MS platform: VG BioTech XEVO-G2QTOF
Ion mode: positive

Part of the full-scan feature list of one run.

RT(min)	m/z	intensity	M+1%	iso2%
3.34	171.022	2.6e2	-	-
3.34	202.949	2.4e2	-	-
3.34	173.021	2.3e2	-	-
3.34	113.964	2.3e2	-	-
3.34	199.991	2.1e2	-	-
3.34	327.115	1.3e2	-	-
3.34	171.103	1.1e2	-	-
3.35	197.119	3.5e2	-	-
3.35	171.140	1.9e2	-	-
3.35	142.127	1.3e2	-	-
3.35	175.149	2.7e2	-	-
3.35	141.091	1.4e2	-	-
3.36	110.019	3.6e2	-	-
3.36	181.121	1.3e2	-	-
3.36	197.113	2.3e2	-	-
3.36	158.002	2.0e2	-	-
3.36	153.091	1.2e2	-	-
3.37	153.127	1.9e2	-	-
3.37	373.058	1.7e2	-	-
3.37	195.064	1.5e2	-	-
3.37	171.137	1.4e2	-	-
3.37	154.994	1.2e2	-	-
3.37	164.040	1.2e2	-	-
3.38	199.987	2.2e2	-	-
3.38	182.985	1.9e2	-	-
3.38	419.695	1.4e2	-	-
3.38	133.102	1.4e2	-	-
3.38	156.966	1.4e2	-	-
3.38	171.101	2.5e2	-	-
3.38	151.111	2.0e2	-	-
3.38	141.089	1.4e2	-	-
3.39	167.142	2.9e2	-	-
3.39	159.961	1.4e2	-	-
3.39	191.141	3.4e2	-	-
3.39	427.170	3.2e2	-	-
3.39	111.017	2.7e2	-	-
3.39	434.279	1.6e2	-	-
3.39	141.957	3.6e2	-	-
3.39	227.164	2.8e2	-	-
3.39	167.147	2.0e2	-	-
